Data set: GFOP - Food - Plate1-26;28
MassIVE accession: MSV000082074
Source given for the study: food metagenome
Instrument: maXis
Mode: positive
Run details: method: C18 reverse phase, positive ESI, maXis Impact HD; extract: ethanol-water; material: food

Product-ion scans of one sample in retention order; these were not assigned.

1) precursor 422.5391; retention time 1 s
    m/z:131.0014 | h:100
    m/z:149.0119 | h:39
    m/z:297.4843 | h:11
    m/z:308.4869 | h:12
    m/z:317.4933 | h:14
    m/z:328.4980 | h:10
    m/z:376.5131 | h:12

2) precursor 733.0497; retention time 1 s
    m/z:115.0368 | h:15
    m/z:131.0010 | h:34
    m/z:149.0115 | h:17
    m/z:377.0181 | h:40
    m/z:397.0286 | h:9
    m/z:602.0200 | h:7
    m/z:622.0292 | h:100
    m/z:623.0372 | h:14
    m/z:640.9999 | h:6
    m/z:644.0115 | h:89
    m/z:645.0171 | h:9

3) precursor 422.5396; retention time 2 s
    m/z:112.9914 | h:15
    m/z:131.0003 | h:100
    m/z:149.0111 | h:47
    m/z:373.9644 | h:17

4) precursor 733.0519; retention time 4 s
    m/z:112.9910 | h:6
    m/z:115.0349 | h:14
    m/z:131.0008 | h:49
    m/z:149.0108 | h:28
    m/z:377.0199 | h:33
    m/z:386.0294 | h:5
    m/z:397.0285 | h:5
    m/z:602.0196 | h:10
    m/z:622.0275 | h:100
    m/z:623.0191 | h:13
    m/z:641.0105 | h:8
    m/z:644.0118 | h:64
    m/z:645.0161 | h:9

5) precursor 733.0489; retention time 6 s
    m/z:115.0359 | h:11
    m/z:131.0030 | h:39
    m/z:149.0117 | h:20
    m/z:377.0179 | h:40
    m/z:602.0183 | h:15
    m/z:622.0287 | h:100
    m/z:623.0272 | h:11
    m/z:624.0306 | h:5
    m/z:640.9993 | h:7
    m/z:644.0117 | h:75
    m/z:645.0140 | h:9

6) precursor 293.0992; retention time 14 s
    m/z:98.9757 | h:11
    m/z:102.0158 | h:6
    m/z:110.0124 | h:5
    m/z:111.0205 | h:12
    m/z:120.0260 | h:20
    m/z:129.0303 | h:28
    m/z:132.0255 | h:4
    m/z:138.0337 | h:8
    m/z:141.0306 | h:11
    m/z:147.0308 | h:10
    m/z:148.0390 | h:5
    m/z:150.0356 | h:8
    m/z:156.0358 | h:30
    m/z:158.9941 | h:5
    m/z:162.0365 | h:7
    m/z:165.0410 | h:7
    m/z:171.0414 | h:18
    m/z:184.0484 | h:5
    m/z:193.0540 | h:13
    m/z:202.0598 | h:100
    m/z:221.0312 | h:7
    m/z:239.0434 | h:8

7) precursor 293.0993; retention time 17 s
    m/z:98.9754 | h:10
    m/z:102.0154 | h:4
    m/z:110.0133 | h:4
    m/z:111.0210 | h:14
    m/z:119.0169 | h:5
    m/z:120.0256 | h:23
    m/z:129.0305 | h:29
    m/z:138.0334 | h:8
    m/z:141.0306 | h:10
    m/z:147.0312 | h:11
    m/z:150.0346 | h:7
    m/z:156.0360 | h:27
    m/z:162.0358 | h:6
    m/z:163.0430 | h:4
    m/z:165.0405 | h:5
    m/z:171.0417 | h:20
    m/z:184.0488 | h:5
    m/z:193.0542 | h:17
    m/z:202.0594 | h:100
    m/z:203.0231 | h:4
    m/z:221.0319 | h:10
    m/z:239.0425 | h:8

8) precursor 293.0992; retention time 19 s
    m/z:98.9748 | h:8
    m/z:102.0145 | h:6
    m/z:111.0198 | h:16
    m/z:119.0160 | h:5
    m/z:120.0256 | h:26
    m/z:129.0309 | h:37
    m/z:132.0254 | h:7
    m/z:134.0213 | h:5
    m/z:138.0303 | h:6
    m/z:141.0295 | h:7
    m/z:147.0302 | h:14
    m/z:148.0381 | h:6
    m/z:150.0378 | h:6
    m/z:156.0355 | h:34
    m/z:162.0364 | h:5
    m/z:165.0390 | h:5
    m/z:171.0400 | h:13
    m/z:193.0548 | h:18
    m/z:202.0600 | h:100
    m/z:203.0229 | h:4
    m/z:221.0332 | h:12
    m/z:239.0418 | h:9

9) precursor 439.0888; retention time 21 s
    m/z:98.9752 | h:9
    m/z:131.0004 | h:7
    m/z:142.9996 | h:9
    m/z:155.0038 | h:9
    m/z:158.9968 | h:18
    m/z:161.0099 | h:16
    m/z:179.0226 | h:11
    m/z:191.0212 | h:6
    m/z:221.0326 | h:99
    m/z:222.0360 | h:10
    m/z:239.0441 | h:99
    m/z:240.0453 | h:7
    m/z:257.0096 | h:11
    m/z:257.0548 | h:14
    m/z:261.0927 | h:13
    m/z:275.0155 | h:9
    m/z:281.0479 | h:5
    m/z:403.1126 | h:100
    m/z:404.1141 | h:10

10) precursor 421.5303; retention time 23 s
    m/z:131.0015 | h:100
    m/z:149.0114 | h:67
    m/z:221.0332 | h:19
    m/z:419.0814 | h:19

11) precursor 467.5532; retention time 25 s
    m/z:98.9759 | h:70
    m/z:112.9896 | h:23
    m/z:131.0021 | h:100
    m/z:149.0131 | h:74
    m/z:155.0003 | h:46
    m/z:157.0405 | h:26
    m/z:158.9915 | h:25
    m/z:221.0316 | h:82
    m/z:239.0452 | h:60
    m/z:455.9951 | h:26

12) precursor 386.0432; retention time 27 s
    m/z:98.9758 | h:7
    m/z:112.9908 | h:17
    m/z:131.0015 | h:100
    m/z:135.9369 | h:44
    m/z:149.0116 | h:46
    m/z:153.9481 | h:22
    m/z:165.9468 | h:6
    m/z:167.0217 | h:11
    m/z:171.9589 | h:12
    m/z:183.9594 | h:6
    m/z:205.0685 | h:21
    m/z:209.9732 | h:32
    m/z:210.9557 | h:7
    m/z:219.9572 | h:14
    m/z:227.9840 | h:37
    m/z:228.9717 | h:6
    m/z:237.9687 | h:19
    m/z:245.9933 | h:10
    m/z:255.9798 | h:9
    m/z:293.9951 | h:49
    m/z:312.0049 | h:74
    m/z:330.0183 | h:5

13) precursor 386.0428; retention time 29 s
    m/z:112.9906 | h:26
    m/z:131.0011 | h:100
    m/z:135.9369 | h:42
    m/z:140.0036 | h:7
    m/z:149.0118 | h:50
    m/z:153.9470 | h:32
    m/z:167.0234 | h:7
    m/z:171.9586 | h:12
    m/z:205.0675 | h:13
    m/z:209.9745 | h:41
    m/z:210.9585 | h:11
    m/z:214.0383 | h:9
    m/z:219.9577 | h:16
    m/z:227.9845 | h:55
    m/z:228.9692 | h:7
    m/z:237.9688 | h:20
    m/z:245.9935 | h:12
    m/z:255.9800 | h:11
    m/z:293.9950 | h:56
    m/z:294.9991 | h:6
    m/z:312.0056 | h:82
    m/z:313.0103 | h:9

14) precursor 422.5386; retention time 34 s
    m/z:131.0011 | h:100
    m/z:149.0118 | h:47
    m/z:331.9518 | h:12
    m/z:393.9681 | h:12

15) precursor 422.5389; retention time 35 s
    m/z:58.9621 | h:10
    m/z:98.9754 | h:8
    m/z:112.9944 | h:11
    m/z:131.0016 | h:100
    m/z:149.0126 | h:57
    m/z:393.9724 | h:9
    m/z:413.9734 | h:8

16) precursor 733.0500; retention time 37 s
    m/z:115.0361 | h:15
    m/z:131.0011 | h:49
    m/z:149.0110 | h:30
    m/z:167.0205 | h:6
    m/z:377.0161 | h:44
    m/z:397.0246 | h:6
    m/z:602.0284 | h:11
    m/z:622.0290 | h:99
    m/z:623.0303 | h:17
    m/z:644.0103 | h:100
    m/z:645.0104 | h:13

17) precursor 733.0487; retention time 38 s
    m/z:115.0358 | h:13
    m/z:131.0018 | h:50
    m/z:149.0116 | h:18
    m/z:167.0223 | h:4
    m/z:377.0164 | h:44
    m/z:378.0139 | h:4
    m/z:397.0302 | h:4
    m/z:602.0224 | h:16
    m/z:622.0279 | h:100
    m/z:623.0291 | h:13
    m/z:644.0115 | h:94
    m/z:645.0164 | h:10
    m/z:698.0067 | h:4

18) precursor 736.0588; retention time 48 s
    m/z:112.9908 | h:4
    m/z:115.0371 | h:10
    m/z:131.0014 | h:28
    m/z:149.0129 | h:17
    m/z:167.0252 | h:3
    m/z:377.0171 | h:24
    m/z:397.0291 | h:4
    m/z:602.0280 | h:9
    m/z:622.0264 | h:75
    m/z:623.0323 | h:9
    m/z:624.0490 | h:3
    m/z:640.9976 | h:3
    m/z:641.5018 | h:3
    m/z:644.0115 | h:100
    m/z:645.0157 | h:14

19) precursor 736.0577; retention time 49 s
    m/z:115.0362 | h:15
    m/z:131.0006 | h:39
    m/z:149.0082 | h:14
    m/z:167.0238 | h:3
    m/z:377.0145 | h:24
    m/z:397.0267 | h:4
    m/z:602.0269 | h:11
    m/z:622.0291 | h:66
    m/z:623.0322 | h:12
    m/z:644.0103 | h:100
    m/z:645.0140 | h:13

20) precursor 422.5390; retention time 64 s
    m/z:98.9766 | h:19
    m/z:112.9897 | h:36
    m/z:131.0016 | h:100
    m/z:149.0115 | h:51
    m/z:415.9723 | h:13

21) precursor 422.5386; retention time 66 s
    m/z:98.9760 | h:15
    m/z:112.9923 | h:10
    m/z:125.9920 | h:9
    m/z:131.0000 | h:100
    m/z:149.0112 | h:50
    m/z:393.9737 | h:12

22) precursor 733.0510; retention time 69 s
    m/z:115.0369 | h:14
    m/z:131.0009 | h:41
    m/z:149.0120 | h:20
    m/z:167.0229 | h:3
    m/z:377.0170 | h:36
    m/z:397.0269 | h:4
    m/z:602.0201 | h:14
    m/z:622.0316 | h:100
    m/z:623.0333 | h:19
    m/z:624.0355 | h:3
    m/z:644.0105 | h:92
    m/z:645.0114 | h:14

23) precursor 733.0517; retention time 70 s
    m/z:115.0366 | h:13
    m/z:131.0014 | h:55
    m/z:149.0126 | h:19
    m/z:167.0243 | h:5
    m/z:377.0178 | h:30
    m/z:602.0265 | h:9
    m/z:622.0304 | h:100
    m/z:623.0322 | h:14
    m/z:644.0128 | h:73
    m/z:645.0195 | h:11

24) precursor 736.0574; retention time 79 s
    m/z:98.9771 | h:3
    m/z:112.9918 | h:5
    m/z:115.0369 | h:10
    m/z:131.0020 | h:29
    m/z:149.0125 | h:23
    m/z:167.0221 | h:7
    m/z:377.0175 | h:26
    m/z:378.0182 | h:4
    m/z:582.0219 | h:3
    m/z:602.0234 | h:5
    m/z:622.0270 | h:70
    m/z:623.0275 | h:10
    m/z:624.0413 | h:3
    m/z:640.9913 | h:3
    m/z:644.0097 | h:100
    m/z:645.0150 | h:15
    m/z:698.0070 | h:3

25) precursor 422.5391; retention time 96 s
    m/z:112.9890 | h:17
    m/z:131.0013 | h:100
    m/z:132.0036 | h:10
    m/z:149.0131 | h:49
    m/z:269.9373 | h:10
    m/z:331.9557 | h:19
    m/z:393.9731 | h:17
    m/z:413.9773 | h:14
    m/z:415.9619 | h:9

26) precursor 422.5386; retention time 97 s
    m/z:58.9633 | h:10
    m/z:112.9917 | h:21
    m/z:131.0020 | h:100
    m/z:149.0145 | h:40
    m/z:331.9514 | h:10
    m/z:351.9667 | h:11
    m/z:393.9617 | h:11
    m/z:415.9763 | h:11

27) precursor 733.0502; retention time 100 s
    m/z:98.9782 | h:4
    m/z:112.9901 | h:5
    m/z:115.0358 | h:19
    m/z:131.0017 | h:45
    m/z:134.9952 | h:6
    m/z:149.0121 | h:26
    m/z:167.0282 | h:5
    m/z:223.0515 | h:4
    m/z:377.0164 | h:37
    m/z:602.0172 | h:12
    m/z:622.0266 | h:92
    m/z:623.0330 | h:13
    m/z:641.0009 | h:5
    m/z:644.0120 | h:100
    m/z:645.0140 | h:10
    m/z:677.9870 | h:5

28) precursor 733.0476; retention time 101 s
    m/z:112.9911 | h:4
    m/z:115.0362 | h:11
    m/z:131.0020 | h:43
    m/z:149.0115 | h:22
    m/z:377.0177 | h:41
    m/z:397.0291 | h:5
    m/z:602.0194 | h:11
    m/z:622.0297 | h:100
    m/z:623.0289 | h:14
    m/z:641.0012 | h:4
    m/z:644.0104 | h:71
    m/z:645.0143 | h:7

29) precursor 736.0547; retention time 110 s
    m/z:82.9799 | h:3
    m/z:112.9920 | h:4
    m/z:115.0370 | h:9
    m/z:131.0009 | h:38
    m/z:149.0121 | h:15
    m/z:167.0222 | h:3
    m/z:377.0177 | h:32
    m/z:386.0165 | h:3
    m/z:602.0294 | h:9
    m/z:603.0292 | h:3
    m/z:622.0277 | h:70
    m/z:623.0301 | h:16
    m/z:624.0325 | h:4
    m/z:644.0123 | h:100
    m/z:645.0142 | h:21
    m/z:646.0127 | h:5
    m/z:697.9913 | h:4

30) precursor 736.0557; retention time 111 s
    m/z:112.9904 | h:3
    m/z:115.0355 | h:12
    m/z:131.0011 | h:38
    m/z:132.0060 | h:3
    m/z:149.0111 | h:19
    m/z:167.0218 | h:4
    m/z:223.0482 | h:3
    m/z:349.0038 | h:3
    m/z:377.0164 | h:29
    m/z:602.0270 | h:9
    m/z:622.0282 | h:84
    m/z:623.0349 | h:15
    m/z:644.0112 | h:100
    m/z:645.0156 | h:15
